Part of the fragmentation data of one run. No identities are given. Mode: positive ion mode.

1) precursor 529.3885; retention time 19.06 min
157.090 [34]
206.997 [34]
210.996 [35]
217.102 [41]
302.690 [35]
326.176 [35]
379.227 [37]
469.348 [64]
484.363 [40]
487.265 [100]
487.793 [35]
488.419 [35]
514.424 [37]
526.310 [56]

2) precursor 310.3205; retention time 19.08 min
111.117 [24]
151.145 [14]
168.033 [14]
170.155 [29]
193.138 [20]
198.184 [22]
226.216 [32]
245.017 [16]
251.196 [15]
254.250 [27]
268.298 [100]
269.304 [45]
270.299 [13]
289.001 [14]

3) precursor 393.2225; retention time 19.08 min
61.009 [48]
100.078 [47]
110.062 [66]
127.038 [48]
168.056 [61]
170.995 [100]
185.131 [52]
235.167 [54]
251.185 [56]
309.981 [55]
353.105 [48]
375.292 [55]
377.238 [58]
391.291 [76]

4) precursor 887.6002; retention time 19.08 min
315.155 [24]
331.199 [26]
384.314 [25]
441.292 [38]
442.294 [31]
444.430 [25]
468.431 [29]
469.269 [24]
469.328 [100]
475.374 [25]
477.429 [24]
601.363 [30]
630.159 [26]
883.547 [26]

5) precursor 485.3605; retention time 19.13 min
185.072 [29]
241.030 [27]
329.239 [24]
350.299 [25]
392.737 [29]
436.299 [28]
441.299 [100]
442.299 [100]
443.306 [34]
449.260 [25]
465.245 [27]
482.263 [24]
483.243 [30]
483.441 [25]

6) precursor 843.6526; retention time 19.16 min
257.156 [8]
383.301 [13]
385.717 [7]
425.323 [7]
433.308 [100]
434.313 [37]
435.308 [15]
441.307 [10]
451.312 [9]
455.275 [8]
685.530 [7]
840.712 [10]
841.439 [7]
841.802 [9]

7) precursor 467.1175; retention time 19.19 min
155.141 [43]
173.080 [47]
177.107 [41]
205.091 [49]
239.168 [46]
282.979 [50]
313.022 [50]
355.337 [43]
370.035 [50]
396.416 [42]
425.124 [50]
449.374 [74]
464.369 [100]
465.369 [62]

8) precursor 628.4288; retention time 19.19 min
173.078 [63]
174.082 [48]
175.131 [43]
186.124 [100]
341.370 [45]
343.167 [46]
408.393 [44]
433.371 [43]
471.372 [43]
475.239 [68]
548.956 [45]
624.633 [59]
625.637 [90]
626.914 [42]

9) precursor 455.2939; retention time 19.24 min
108.083 [63]
153.997 [55]
172.989 [54]
175.116 [52]
185.020 [51]
201.067 [58]
376.248 [58]
386.184 [62]
402.159 [57]
402.882 [53]
414.392 [54]
420.165 [55]
453.198 [55]
453.313 [100]

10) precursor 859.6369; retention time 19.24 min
284.796 [7]
315.161 [8]
355.356 [8]
360.764 [7]
437.308 [7]
440.260 [7]
441.295 [100]
442.297 [39]
443.303 [13]
509.553 [7]
527.248 [7]
855.205 [10]
856.167 [7]
856.562 [10]

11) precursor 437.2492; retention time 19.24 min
99.071 [45]
123.116 [45]
146.120 [43]
156.081 [52]
217.100 [49]
247.997 [46]
278.717 [54]
297.302 [46]
315.154 [49]
340.347 [47]
357.352 [100]
358.367 [82]
386.313 [59]
421.194 [48]

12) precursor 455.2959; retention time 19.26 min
141.135 [53]
183.106 [55]
284.163 [58]
316.158 [61]
329.170 [51]
385.200 [52]
398.385 [51]
405.684 [57]
407.389 [66]
424.748 [55]
438.417 [72]
439.409 [62]
443.142 [53]
453.315 [100]

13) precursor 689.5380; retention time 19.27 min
143.107 [46]
217.100 [48]
282.247 [47]
326.180 [42]
326.964 [44]
381.300 [44]
391.262 [45]
606.394 [52]
632.609 [44]
686.429 [100]
686.516 [44]
686.982 [46]
687.446 [46]
687.589 [71]

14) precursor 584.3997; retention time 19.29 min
130.069 [50]
177.110 [42]
187.087 [42]
217.101 [89]
224.138 [44]
321.128 [41]
337.140 [42]
432.796 [64]
435.309 [46]
549.428 [42]
562.280 [41]
562.870 [56]
581.899 [93]
582.385 [100]

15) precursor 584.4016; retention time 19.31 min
118.912 [81]
144.075 [85]
226.974 [67]
283.227 [87]
328.982 [94]
372.800 [81]
441.220 [67]
461.229 [66]
485.265 [64]
557.649 [67]
573.371 [78]
573.886 [100]
580.425 [79]
582.377 [66]

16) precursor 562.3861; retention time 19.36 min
131.829 [56]
149.134 [63]
166.086 [60]
173.081 [62]
188.106 [55]
205.041 [64]
218.095 [64]
295.086 [65]
344.246 [57]
484.877 [62]
559.378 [87]
559.441 [88]
559.512 [88]
560.391 [100]

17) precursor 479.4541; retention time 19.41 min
177.137 [15]
225.144 [29]
245.170 [15]
321.329 [33]
322.326 [19]
421.358 [28]
423.377 [22]
441.296 [38]
451.456 [15]
461.425 [100]
462.433 [28]
474.390 [15]
476.569 [18]
477.425 [15]

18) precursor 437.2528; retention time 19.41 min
81.996 [30]
146.916 [35]
162.908 [39]
169.797 [33]
301.284 [71]
318.107 [37]
339.341 [47]
357.353 [100]
359.362 [41]
364.107 [34]
373.324 [36]
399.260 [35]
429.185 [31]
435.330 [67]

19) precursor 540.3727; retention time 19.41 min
110.101 [47]
188.104 [47]
210.110 [47]
232.896 [52]
282.279 [82]
351.010 [54]
375.253 [50]
441.299 [100]
442.305 [48]
470.324 [52]
519.473 [48]
537.536 [74]
538.380 [60]
538.535 [68]

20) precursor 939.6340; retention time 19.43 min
99.127 [60]
127.043 [70]
197.969 [74]
217.112 [60]
314.031 [77]
337.122 [70]
347.881 [63]
416.397 [74]
511.345 [70]
560.903 [60]
561.648 [60]
753.415 [60]
841.764 [75]
936.890 [100]

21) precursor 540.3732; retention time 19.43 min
129.989 [44]
159.122 [43]
197.978 [45]
255.940 [43]
281.297 [63]
282.275 [78]
302.919 [64]
365.266 [44]
388.229 [58]
441.295 [69]
529.858 [82]
537.530 [100]
538.392 [67]
538.437 [43]

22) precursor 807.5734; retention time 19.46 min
62.933 [58]
133.119 [54]
146.115 [100]
181.196 [62]
217.108 [57]
219.134 [56]
231.017 [71]
261.134 [72]
363.291 [95]
388.264 [61]
699.459 [57]
700.602 [57]
771.655 [56]
804.657 [56]

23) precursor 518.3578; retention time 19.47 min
122.096 [32]
129.985 [32]
173.081 [31]
177.115 [37]
232.122 [34]
317.919 [32]
345.158 [34]
382.856 [32]
395.732 [30]
450.336 [31]
488.143 [40]
507.095 [31]
515.352 [71]
516.358 [100]

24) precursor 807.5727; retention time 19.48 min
137.133 [81]
145.107 [82]
225.191 [71]
268.965 [82]
337.136 [77]
364.292 [76]
375.102 [82]
381.309 [82]
436.372 [79]
503.909 [73]
565.531 [74]
748.880 [81]
803.659 [100]
804.586 [73]

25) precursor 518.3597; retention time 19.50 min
173.082 [57]
217.099 [50]
232.121 [52]
417.842 [56]
440.459 [73]
449.335 [51]
461.271 [49]
472.357 [52]
478.328 [56]
481.358 [50]
497.388 [55]
499.325 [58]
515.345 [61]
516.355 [100]

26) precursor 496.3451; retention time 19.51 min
172.983 [75]
173.122 [82]
325.148 [78]
332.003 [75]
385.128 [85]
420.254 [75]
441.291 [95]
441.349 [70]
455.305 [73]
456.306 [100]
463.312 [79]
485.335 [90]
485.813 [76]
494.549 [91]

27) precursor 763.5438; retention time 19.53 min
217.105 [87]
223.153 [76]
257.940 [80]
270.976 [80]
277.197 [76]
427.302 [82]
458.703 [75]
503.172 [76]
591.509 [89]
592.503 [89]
702.773 [80]
715.121 [78]
759.709 [78]
761.587 [100]

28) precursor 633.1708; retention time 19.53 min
161.132 [13]
219.042 [14]
301.065 [15]
320.187 [13]
357.039 [14]
411.125 [17]
441.319 [15]
481.874 [13]
503.342 [17]
541.812 [13]
564.940 [13]
630.471 [16]
630.554 [14]
631.437 [100]

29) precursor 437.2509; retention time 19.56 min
122.094 [57]
172.113 [48]
223.139 [45]
236.985 [50]
266.937 [47]
272.793 [60]
302.287 [58]
325.276 [49]
357.353 [73]
374.862 [46]
399.255 [45]
421.363 [100]
422.375 [45]
435.407 [63]

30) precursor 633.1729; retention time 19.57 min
149.047 [31]
185.190 [28]
223.080 [29]
226.940 [32]
262.137 [33]
265.959 [32]
273.187 [32]
283.052 [33]
330.177 [27]
424.430 [29]
447.117 [30]
563.416 [29]
630.503 [30]
631.438 [100]

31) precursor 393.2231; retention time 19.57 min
125.135 [23]
159.128 [23]
207.098 [24]
209.126 [25]
210.252 [23]
233.152 [27]
280.993 [24]
286.986 [23]
293.128 [27]
333.254 [23]
375.302 [100]
376.311 [38]
391.128 [47]
391.245 [28]

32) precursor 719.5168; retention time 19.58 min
137.138 [54]
147.119 [57]
161.125 [50]
217.109 [56]
224.110 [62]
351.265 [57]
411.241 [52]
441.301 [55]
477.370 [57]
529.100 [51]
577.516 [100]
655.574 [59]
673.541 [59]
702.614 [56]

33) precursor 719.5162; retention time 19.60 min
173.071 [66]
175.140 [73]
265.984 [69]
441.291 [88]
446.889 [67]
578.529 [100]
594.982 [69]
636.064 [66]
682.988 [69]
699.653 [88]
716.507 [69]
716.539 [97]
717.461 [73]
717.522 [87]

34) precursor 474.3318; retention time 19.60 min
113.021 [56]
149.027 [69]
169.033 [62]
233.161 [62]
233.918 [59]
264.186 [76]
306.885 [61]
401.155 [55]
409.296 [56]
440.015 [68]
461.415 [86]
471.330 [90]
471.832 [61]
472.332 [100]

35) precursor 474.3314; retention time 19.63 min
129.985 [66]
203.939 [77]
250.100 [81]
282.960 [84]
304.914 [73]
371.232 [79]
373.217 [100]
433.302 [87]
443.286 [81]
463.324 [69]
471.222 [74]
471.331 [69]
472.322 [97]
472.394 [76]

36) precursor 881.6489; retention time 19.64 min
53.909 [27]
115.081 [23]
217.104 [100]
218.118 [24]
233.184 [29]
367.894 [26]
397.221 [30]
427.253 [25]
461.341 [27]
465.361 [25]
713.008 [26]
722.767 [24]
748.957 [24]
879.712 [30]

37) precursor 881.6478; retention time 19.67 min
173.083 [9]
210.029 [10]
216.112 [9]
217.102 [100]
218.111 [11]
219.104 [9]
226.955 [9]
252.044 [8]
343.997 [10]
375.268 [9]
455.312 [11]
463.429 [9]
563.956 [9]
856.906 [9]

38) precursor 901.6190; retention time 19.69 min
173.070 [77]
197.986 [56]
217.106 [63]
226.950 [78]
244.248 [62]
265.961 [56]
268.949 [56]
333.936 [87]
409.888 [62]
498.247 [62]
744.314 [85]
897.792 [91]
898.850 [100]
899.598 [60]

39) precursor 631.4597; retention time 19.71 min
226.957 [100]
455.312 [53]
496.081 [48]
554.393 [50]
576.360 [48]
605.224 [51]
608.096 [52]
614.439 [49]
615.574 [53]
628.311 [49]
628.411 [75]
628.775 [50]
629.419 [85]
629.581 [65]

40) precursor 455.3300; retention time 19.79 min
163.141 [32]
171.154 [36]
277.824 [35]
372.156 [35]
385.172 [40]
386.208 [44]
387.997 [35]
394.363 [35]
410.234 [42]
437.427 [35]
452.303 [75]
452.803 [87]
453.337 [100]
453.805 [43]

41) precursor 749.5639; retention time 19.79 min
129.982 [69]
158.961 [75]
197.130 [69]
216.803 [72]
272.242 [98]
301.137 [70]
411.315 [70]
507.086 [84]
509.265 [100]
576.475 [100]
615.673 [72]
633.214 [81]
685.048 [72]
709.371 [100]

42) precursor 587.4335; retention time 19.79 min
79.098 [61]
173.077 [100]
226.948 [82]
385.171 [87]
412.337 [57]
435.496 [74]
439.146 [62]
481.363 [66]
492.991 [58]
500.479 [73]
541.428 [62]
572.982 [61]
584.377 [97]
585.871 [69]

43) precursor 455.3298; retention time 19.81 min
140.003 [29]
149.136 [26]
181.955 [29]
223.921 [30]
229.109 [29]
245.169 [26]
299.995 [30]
315.158 [25]
370.189 [26]
407.305 [25]
451.912 [27]
452.297 [57]
452.805 [25]
453.334 [100]

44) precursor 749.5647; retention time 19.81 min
184.888 [55]
217.106 [68]
226.950 [80]
261.121 [55]
275.186 [65]
326.263 [64]
441.294 [61]
443.922 [54]
497.264 [55]
509.271 [56]
605.905 [59]
625.854 [54]
679.434 [65]
709.381 [100]

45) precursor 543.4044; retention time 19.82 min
139.123 [19]
222.099 [21]
241.184 [18]
299.258 [100]
304.907 [19]
362.971 [18]
371.162 [18]
406.277 [18]
441.312 [35]
523.475 [62]
524.451 [18]
537.144 [24]
540.341 [21]
541.387 [22]

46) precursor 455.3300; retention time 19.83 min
130.169 [93]
146.114 [80]
158.969 [77]
159.118 [72]
249.144 [73]
319.092 [85]
350.147 [77]
379.232 [73]
396.381 [87]
405.769 [80]
414.277 [90]
452.282 [83]
452.422 [85]
452.799 [100]

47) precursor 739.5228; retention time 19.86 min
158.964 [16]
226.949 [30]
299.261 [12]
304.985 [15]
441.297 [13]
443.312 [15]
469.276 [14]
497.274 [100]
498.273 [19]
499.266 [18]
563.464 [20]
564.477 [18]
736.494 [14]
737.480 [27]

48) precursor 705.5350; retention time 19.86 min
147.124 [35]
158.857 [36]
158.963 [100]
182.930 [35]
187.134 [44]
226.953 [100]
409.273 [42]
430.913 [76]
472.927 [40]
488.871 [38]
497.006 [40]
498.905 [53]
550.429 [35]
703.471 [43]

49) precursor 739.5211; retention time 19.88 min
155.032 [8]
156.077 [8]
200.951 [10]
226.948 [24]
299.063 [9]
439.273 [8]
441.294 [9]
469.273 [8]
497.271 [100]
498.274 [48]
563.468 [27]
564.479 [11]
606.488 [9]
672.028 [8]

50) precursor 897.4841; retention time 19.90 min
158.967 [18]
202.991 [18]
226.955 [27]
243.947 [20]
362.920 [19]
455.318 [25]
456.344 [18]
465.211 [24]
469.303 [18]
519.260 [36]
760.893 [19]
761.482 [100]
762.482 [22]
763.490 [21]

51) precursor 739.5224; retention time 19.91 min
158.964 [17]
226.951 [16]
299.255 [9]
405.252 [11]
435.268 [9]
441.299 [11]
453.279 [10]
469.279 [18]
469.931 [9]
497.270 [100]
498.273 [28]
499.274 [17]
563.468 [16]
605.465 [13]

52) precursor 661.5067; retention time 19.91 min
129.990 [60]
226.950 [85]
255.120 [67]
261.125 [57]
302.227 [67]
352.937 [57]
468.294 [71]
523.109 [56]
560.848 [56]
591.487 [100]
592.363 [71]
593.522 [57]
659.333 [63]
659.762 [60]

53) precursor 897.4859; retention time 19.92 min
226.952 [58]
294.942 [28]
338.096 [16]
362.929 [17]
430.919 [21]
455.309 [16]
465.211 [16]
467.338 [18]
519.256 [49]
520.254 [23]
761.478 [100]
762.468 [41]
828.823 [20]
829.449 [27]

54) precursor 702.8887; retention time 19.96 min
123.076 [10]
158.964 [59]
215.174 [10]
226.951 [100]
294.929 [12]
362.925 [59]
363.930 [9]
430.910 [68]
441.124 [13]
496.158 [11]
498.904 [21]
545.752 [10]
566.875 [16]
634.878 [12]

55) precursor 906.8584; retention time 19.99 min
158.960 [17]
226.950 [100]
362.922 [24]
430.913 [26]
439.149 [11]
469.917 [10]
498.900 [36]
566.896 [12]
634.881 [21]
635.883 [11]
702.865 [16]
761.472 [10]
770.847 [23]
903.578 [22]

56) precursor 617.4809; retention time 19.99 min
184.793 [63]
226.949 [81]
246.905 [63]
282.203 [62]
336.928 [68]
366.936 [60]
413.922 [63]
490.409 [64]
540.256 [56]
569.067 [59]
600.473 [59]
608.729 [84]
610.926 [71]
615.476 [100]

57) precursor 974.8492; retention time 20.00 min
158.964 [13]
226.952 [100]
362.928 [62]
430.913 [33]
515.887 [15]
539.384 [12]
566.884 [21]
586.357 [14]
634.877 [18]
697.703 [14]
702.869 [30]
704.867 [13]
770.836 [17]
838.833 [30]

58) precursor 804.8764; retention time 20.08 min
208.004 [14]
217.922 [12]
226.950 [100]
231.053 [11]
294.938 [11]
362.927 [49]
397.230 [11]
420.795 [11]
430.915 [55]
498.901 [23]
566.882 [22]
634.876 [12]
702.858 [28]
770.830 [28]

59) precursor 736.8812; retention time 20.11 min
67.004 [9]
158.965 [20]
173.081 [17]
226.951 [100]
294.936 [9]
362.926 [45]
430.910 [37]
431.923 [11]
497.272 [13]
497.313 [9]
498.276 [13]
498.903 [17]
566.893 [10]
702.854 [13]

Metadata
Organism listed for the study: Microbial and fungal isolates from lichen
MS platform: maXis
Preparation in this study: Agar plugs extracted with 4:1 ethyl acetate-methanol plus 0.1% TFA, sonicated, dried, resuspended in acetonitrile; UHPLC Kinetex C18 with water/acetonitrile formic acid gradient, maXis Q-TOF, ESI positive, data-dependent MS/MS.
Sample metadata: material: agar culture extract
Data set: Lichen isolates
